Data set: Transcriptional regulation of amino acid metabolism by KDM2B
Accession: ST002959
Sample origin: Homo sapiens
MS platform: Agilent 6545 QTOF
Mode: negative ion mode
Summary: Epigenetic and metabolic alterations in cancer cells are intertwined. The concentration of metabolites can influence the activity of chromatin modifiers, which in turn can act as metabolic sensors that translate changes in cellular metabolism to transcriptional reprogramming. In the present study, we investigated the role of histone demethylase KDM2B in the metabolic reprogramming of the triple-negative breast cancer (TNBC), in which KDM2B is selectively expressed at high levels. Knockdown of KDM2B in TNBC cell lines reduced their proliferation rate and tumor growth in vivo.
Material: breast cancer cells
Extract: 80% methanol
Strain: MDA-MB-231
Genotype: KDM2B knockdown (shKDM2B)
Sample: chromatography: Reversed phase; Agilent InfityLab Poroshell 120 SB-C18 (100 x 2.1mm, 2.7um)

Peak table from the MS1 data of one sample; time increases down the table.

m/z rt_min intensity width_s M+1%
567.0078 14.61 8.6e4 29 -
657.0603 14.61 5.8e4 50 -
406.9951 14.61 5.3e4 24 -
315.1819 14.61 8.6e4 5 -
599.0156 14.61 7.9e4 56 -
503.0138 14.61 7.7e4 4 -
429.0174 14.61 5.6e4 4 -
621.0370 14.61 4.8e4 6 -
464.3027 14.62 1.3e5 4 32
455.0146 14.63 1.1e5 38 -
539.0154 14.63 6.6e4 15 -
609.0195 14.63 5.7e4 44 -
445.0103 14.63 5.6e4 4 -
571.0020 14.63 5.0e4 3 -
649.0331 14.63 4.0e4 8 -
365.0054 14.63 3.5e4 11 -
311.2233 14.64 7.9e4 7 23
282.9815 14.64 6.2e4 3 -
631.0214 14.64 5.8e4 61 -
380.9979 14.64 4.7e4 5 -
403.0206 14.64 4.3e4 5 -
707.0542 14.64 3.8e4 49 -
271.1915 14.64 3.6e4 7 -
269.0059 14.65 3.5e4 18 -
637.0117 14.66 8.8e4 66 -
661.0323 14.66 7.6e4 62 -
475.0013 14.66 6.9e4 7 -
187.0425 14.66 6.8e4 44 -
449.0051 14.66 9.3e4 63 -
572.9996 14.66 8.7e4 92 -
497.0056 14.66 7.4e4 33 -
589.0320 14.66 6.9e4 118 -
439.1195 14.66 6.1e4 5 23
411.0076 14.66 5.3e4 47 -
458.9896 14.66 5.2e4 19 -
333.0182 14.66 4.4e4 3 -
767.0550 14.66 3.4e4 5 -
384.9920 14.67 5.0e4 16 -
464.9991 14.68 6.3e4 5 -
500.9993 14.69 7.6e4 11 -
416.9981 14.69 7.4e4 27 -
507.0073 14.69 6.2e4 5 25
180.9880 14.69 5.4e4 7 -
397.1087 14.70 8.6e4 5 23
561.0176 14.70 7.3e4 43 -
370.9949 14.70 4.1e4 11 -
665.0440 14.71 8.0e4 44 -
444.9926 14.71 5.0e4 10 -
423.2400 14.71 4.9e4 5 -
353.1360 14.71 4.7e4 4 -
361.0105 14.71 4.6e4 33 -
314.2422 14.71 4.0e4 9 -
488.9988 14.72 6.7e4 17 -
433.0108 14.72 6.5e4 8 -
577.0123 14.72 6.4e4 9 -
394.9952 14.72 5.3e4 6 -
365.0240 14.72 4.8e4 14 -
505.9892 14.72 4.2e4 34 -
267.0102 14.72 3.8e4 13 -
535.0023 14.72 8.4e4 25 -
617.0043 14.72 4.4e4 6 -
313.2389 14.73 1.4e5 15 -
381.0179 14.73 4.8e4 29 -
241.1811 14.73 4.8e4 5 -
677.0459 14.73 4.6e4 37 -
621.0373 14.74 3.9e4 11 -
475.0210 14.75 6.1e4 4 -
470.9887 14.75 5.8e4 7 -
342.1827 14.75 3.5e4 9 -
503.0138 14.76 7.6e4 7 -
477.0173 14.76 5.9e4 23 -
427.0019 14.76 4.7e4 25 -
335.0730 14.77 5.4e4 6 -
655.0002 14.77 3.8e4 11 -
293.0691 14.77 3.7e4 16 -
341.1792 14.78 1.7e5 10 -
283.1917 14.80 1.6e5 6 16
329.1970 14.80 6.2e4 6 -
287.2233 14.81 1.2e5 6 -
418.9955 14.81 6.2e4 11 -
434.9892 14.81 5.0e4 8 -
385.0111 14.81 4.0e4 5 -
403.5561 14.81 3.6e4 28 -
357.2281 14.82 2.3e5 8 23
539.0154 14.82 5.7e4 24 -
301.0124 14.82 4.0e4 14 -
285.2071 14.83 1.1e5 9 20
509.0053 14.83 6.9e4 5 -
679.0213 14.83 6.5e4 5 21
507.0070 14.83 5.7e4 9 -
645.0388 14.83 5.7e4 60 -
535.0202 14.84 7.0e4 9 -
697.0496 14.84 6.5e4 47 -
435.0067 14.84 6.5e4 16 -
433.0111 14.84 6.3e4 46 -
201.1492 14.84 6.2e4 5 -
623.0365 14.84 4.0e4 7 -
533.0047 14.85 7.3e4 7 -
743.0352 14.85 4.5e4 38 -
286.9965 14.85 3.5e4 12 -
102.9554 14.87 8.9e4 9 -
384.9923 14.87 3.9e4 4 -
363.0080 14.87 3.5e4 4 -
129.0546 14.88 5.3e4 6 -
300.9917 14.88 3.6e4 6 -
287.1218 14.89 2.1e5 7 -
531.0077 14.89 8.4e4 46 -
215.1650 14.89 4.9e4 5 -
729.0556 14.89 3.7e4 8 -
511.1412 14.89 3.4e4 4 -
103.0230 14.90 9.1e4 21 -
500.9992 14.91 6.9e4 6 -
463.0203 14.91 6.0e4 7 -
511.0019 14.91 6.0e4 30 -
627.0260 14.91 5.0e4 18 -
617.0051 14.91 4.9e4 4 -
757.0499 14.91 3.6e4 37 -
649.0108 14.91 3.5e4 21 -
467.0145 14.92 6.9e4 8 -
499.0018 14.92 6.7e4 8 -
711.0281 14.92 6.0e4 65 -
725.0439 14.92 4.7e4 14 -
689.0249 14.92 3.7e4 22 -
415.0801 14.93 5.9e4 2 -
543.0082 14.93 5.8e4 10 -
428.9984 14.93 5.1e4 18 -
393.0979 14.94 8.9e4 4 30
533.0413 14.94 6.7e4 8 -
595.0226 14.94 5.3e4 6 -
333.0780 14.95 1.3e5 7 -
669.0162 14.96 7.3e4 57 -
577.0120 14.96 6.3e4 7 20
584.9989 14.96 5.5e4 4 -
301.0121 14.96 4.4e4 8 -
334.9960 14.96 4.2e4 12 -
384.9929 14.96 3.8e4 9 -
617.0249 14.97 6.3e4 5 -
371.0146 14.97 4.3e4 27 -
345.2286 14.97 3.9e4 5 -
679.0211 14.98 6.6e4 28 -
377.2578 14.98 5.5e4 4 -
627.0504 14.98 4.2e4 5 -
385.0112 14.98 3.6e4 9 -
565.0121 14.99 7.3e4 26 -
495.0076 14.99 6.9e4 12 -
509.0053 14.99 6.7e4 34 -
459.0090 14.99 4.6e4 5 -
683.0329 14.99 8.5e4 61 24
351.0090 14.99 6.2e4 39 -
161.0444 14.99 5.0e4 13 -
458.9912 15.00 3.8e4 4 -
269.0060 15.02 3.4e4 21 -
547.0026 15.03 6.8e4 23 -
499.0202 15.03 5.2e4 4 -
647.0553 15.03 4.9e4 11 -
654.9999 15.03 4.6e4 53 -
617.0042 15.04 5.2e4 8 -
188.9323 15.04 3.7e4 4 -
315.1818 15.05 6.1e4 7 -
622.9950 15.05 3.7e4 5 -
311.2234 15.06 9.7e4 17 23
287.2233 15.06 9.4e4 6 22
241.1811 15.06 6.4e4 6 -
575.0332 15.06 4.0e4 4 -
273.2075 15.07 4.1e4 6 -
285.1260 15.08 2.1e5 5 18
102.9554 15.08 8.8e4 9 -
278.0513 15.09 6.7e4 37 -
577.0124 15.10 5.4e4 8 -
663.0289 15.10 4.8e4 67 -
447.0083 15.10 4.8e4 7 -
353.1800 15.10 4.6e4 12 -
591.0279 15.11 4.7e4 6 -
345.1690 15.12 8.8e4 4 24
701.0223 15.12 6.8e4 28 22
584.9985 15.12 5.3e4 26 -
695.0339 15.12 4.4e4 19 -
415.0215 15.12 4.4e4 11 -
775.0418 15.12 4.1e4 9 -
629.0643 15.12 4.1e4 4 -
341.1792 15.12 1.2e5 10 20
161.0444 15.12 6.5e4 9 -
500.9990 15.12 5.4e4 12 -
729.0545 15.12 5.4e4 5 -
541.0121 15.13 5.6e4 5 -
215.1649 15.14 3.5e5 4 13
173.0270 15.14 1.7e5 197 -
483.1088 15.14 8.5e4 5 33
535.0023 15.14 6.3e4 19 -
343.2130 15.15 2.6e5 5 20
313.0790 15.15 4.9e4 16 -
418.9956 15.15 4.9e4 6 -
243.1964 15.17 2.5e5 4 16
475.0013 15.17 6.7e4 36 -
543.0081 15.17 5.5e4 40 -
540.9924 15.17 5.5e4 14 -
284.2231 15.17 5.1e4 4 -
559.0029 15.17 4.7e4 14 -
434.9898 15.17 4.7e4 8 -
470.9896 15.17 4.0e4 6 -
659.0545 15.17 3.9e4 10 -
269.2127 15.17 3.6e4 5 -
499.0022 15.18 5.6e4 8 -
249.1529 15.18 5.4e4 16 -
396.9921 15.18 3.8e4 17 -
311.1322 15.18 1.3e5 3 -
577.0307 15.18 5.2e4 3 -
621.0182 15.18 3.7e4 8 -
447.0855 15.19 2.8e5 4 26
461.0797 15.19 2.7e5 4 27
469.1106 15.19 9.4e4 3 -
851.2127 15.19 7.1e4 3 49
563.0137 15.19 6.1e4 6 -
545.0239 15.19 5.6e4 13 -
733.0287 15.19 5.6e4 39 -
535.0202 15.19 5.4e4 5 -
607.0208 15.19 4.6e4 37 -
639.0277 15.19 3.7e4 45 -
493.0914 15.21 2.5e5 4 25
539.1131 15.21 9.7e4 4 31
538.1170 15.21 8.4e4 4 -
617.0042 15.21 5.7e4 26 -
553.1291 15.21 5.4e4 5 -
511.0208 15.21 5.2e4 4 -
649.0102 15.21 4.9e4 14 -
638.1582 15.21 4.7e4 3 108
331.2489 15.21 3.9e4 15 -
689.0242 15.21 3.5e4 14 -
374.9894 15.21 3.4e4 6 -
615.0064 15.21 6.3e4 3 -
533.0045 15.21 5.9e4 25 -
765.0338 15.21 4.2e4 8 -
681.0168 15.21 3.7e4 50 -
269.0049 15.21 3.6e4 5 -
351.1851 15.22 5.6e4 14 -
464.9991 15.22 5.3e4 11 -
393.0177 15.23 3.5e4 16 -
395.0137 15.23 3.4e4 23 -
715.0403 15.24 7.0e4 13 -
349.0559 15.24 6.7e4 5 -
563.0338 15.24 6.0e4 5 -
595.0204 15.24 5.1e4 5 -
611.0336 15.24 4.9e4 11 -
527.0145 15.24 4.9e4 11 -
435.0076 15.24 4.1e4 5 -
443.0147 15.24 4.0e4 45 -
385.0113 15.24 4.0e4 11 -
687.0051 15.25 4.8e4 49 -
311.2233 15.27 1.4e5 7 22
349.0720 15.27 6.7e4 6 -
227.1648 15.27 5.0e4 5 -
502.9954 15.27 4.5e4 6 -
779.0521 15.27 3.6e4 40 -
498.2908 15.29 3.1e5 5 29
340.1876 15.29 9.3e4 4 -
593.0251 15.29 5.8e4 11 -
241.1810 15.29 4.7e4 5 -
595.0421 15.29 4.3e4 5 -
283.1916 15.30 1.2e5 4 20
575.0154 15.30 5.3e4 17 -
547.0209 15.30 4.9e4 4 -
243.1603 15.30 6.8e4 4 -
545.0239 15.30 4.9e4 31 -
729.0546 15.30 4.9e4 7 -
161.0444 15.30 4.8e4 4 -
524.9977 15.30 4.4e4 4 -
136.9086 15.30 4.0e4 157 -
488.9988 15.30 4.0e4 6 -
679.0600 15.30 3.9e4 6 -
397.0303 15.30 3.4e4 5 -
582.3424 15.31 5.1e4 6 -
493.0110 15.31 4.7e4 32 -
192.9281 15.31 3.5e4 4 -
627.0270 15.32 4.0e4 16 -
447.0091 15.32 3.7e4 3 -
625.0106 15.32 3.5e4 47 -
469.0288 15.33 5.9e4 16 -
247.1700 15.33 5.8e4 5 -
465.0180 15.33 5.3e4 56 -
501.0372 15.33 4.6e4 19 -
381.0183 15.33 4.5e4 56 -
285.0000 15.33 4.1e4 56 -
403.0212 15.33 4.0e4 16 -
743.0358 15.33 4.0e4 8 -
413.0047 15.33 3.7e4 8 -
269.1310 15.34 2.7e5 8 21
327.2175 15.34 6.5e4 5 -
499.0026 15.34 5.4e4 29 -
351.0479 15.34 4.7e4 7 -
713.0228 15.34 4.5e4 6 -
215.1649 15.34 4.4e4 4 -
461.0049 15.34 4.1e4 25 -
615.0079 15.35 5.2e4 8 -
577.0313 15.35 4.0e4 3 -
403.0016 15.35 3.6e4 5 -
545.0056 15.36 4.3e4 6 -
503.0152 15.36 4.0e4 3 -
409.1081 15.37 8.4e4 5 34
747.0461 15.37 4.6e4 47 -
495.0283 15.37 4.2e4 51 -
719.0134 15.37 3.9e4 32 -
489.0168 15.37 3.5e4 7 -
571.0217 15.37 4.5e4 21 -
370.9948 15.37 3.8e4 7 -
621.0369 15.40 3.4e4 5 -
160.9754 15.41 5.0e4 5 -
255.1964 15.41 9.2e4 4 15
525.0177 15.41 4.7e4 32 -
595.0218 15.41 4.1e4 17 -
192.9283 15.41 3.8e4 5 -
281.0456 15.42 1.2e5 282 -
364.0680 15.42 4.5e4 44 -
533.0430 15.42 3.9e4 2 -
428.9982 15.42 3.7e4 10 -
495.0076 15.43 3.9e4 12 -
399.0275 15.44 5.7e4 4 -
348.0597 15.45 4.7e4 124 -
697.0493 15.45 4.6e4 6 -
445.0113 15.45 3.7e4 16 -
355.1954 15.46 7.7e4 14 29
463.0217 15.46 4.5e4 24 -
548.9987 15.46 4.4e4 7 -
729.0564 15.46 3.6e4 9 -
365.0239 15.46 3.6e4 15 -
448.3074 15.47 2.7e5 4 26
287.2233 15.47 6.6e4 6 -
613.0101 15.47 4.2e4 28 -
243.1964 15.47 3.6e4 4 -
627.0274 15.47 3.5e4 9 -
267.1601 15.48 8.8e4 4 -
563.0141 15.48 5.1e4 38 -
533.0046 15.48 4.6e4 11 -
585.0186 15.48 3.9e4 11 -
161.0444 15.48 3.9e4 5 -
551.0331 15.49 5.5e4 26 -
751.0188 15.49 4.4e4 41 -
643.0210 15.49 3.5e4 31 -
301.0122 15.50 5.5e4 46 -
206.0165 15.51 8.8e4 7 -
262.1816 15.51 6.4e4 4 -
579.0085 15.51 5.0e4 12 -
547.0208 15.51 4.3e4 11 -
413.0247 15.51 3.6e4 21 -
301.2023 15.51 3.5e4 13 -
441.0983 15.53 2.8e5 5 24
305.1870 15.53 1.5e5 4 27
103.0230 15.53 7.7e4 12 -
611.0340 15.53 3.9e4 7 -
609.0193 15.53 3.7e4 5 -
403.0017 15.53 3.6e4 7 -
577.0114 15.53 3.4e4 4 -
407.2811 15.54 1.1e5 4 31
498.2909 15.54 5.8e4 5 -
453.2868 15.55 2.1e5 4 28
582.3425 15.55 1.2e5 5 33
180.8988 15.55 6.3e4 99 -
361.1081 15.55 5.0e4 3 -
557.0246 15.55 3.9e4 22 -
385.0111 15.55 3.7e4 26 -
397.0107 15.55 3.4e4 7 -
453.0992 15.55 1.2e5 4 31
160.9754 15.55 4.9e4 8 -
494.2900 15.55 4.1e4 5 -
647.0552 15.55 4.0e4 3 -
615.0072 15.57 3.8e4 11 -
255.2331 15.57 1.1e5 16 -
215.1649 15.57 7.1e4 4 -
548.9988 15.57 4.2e4 16 -
241.1810 15.58 6.5e4 4 -
256.1920 15.58 5.5e4 4 -
299.2227 15.58 4.1e4 8 -
621.0184 15.58 3.4e4 2 -
345.0615 15.59 5.2e4 151 -
192.9284 15.59 3.6e4 6 -
341.1791 15.60 2.2e5 6 20
467.0146 15.61 3.7e4 17 -
296.6171 15.62 3.7e4 21 -
647.0136 15.62 3.6e4 10 -
488.9988 15.62 3.4e4 9 -
409.0941 15.63 7.4e4 4 -
431.0751 15.63 4.5e4 3 -
797.0435 15.63 4.0e4 18 -
315.2545 15.66 1.7e5 5 19
351.0089 15.67 5.9e4 23 -
344.0647 15.67 3.4e4 19 -
243.1964 15.68 4.3e4 5 -
585.0182 15.68 3.4e4 17 -
351.1929 15.69 3.0e5 4 20
577.0310 15.69 3.6e4 25 -
341.1642 15.70 2.3e5 4 20
313.2388 15.70 1.6e5 6 24
234.1861 15.70 5.5e4 5 -
417.0175 15.70 3.7e4 7 -
347.0530 15.70 3.6e4 36 -
582.3430 15.71 5.4e4 4 42
371.0152 15.71 4.1e4 8 -
301.2022 15.71 3.8e4 5 -
448.3071 15.72 4.0e4 3 -
287.2233 15.73 3.2e5 7 19
238.0369 15.73 3.7e4 94 -
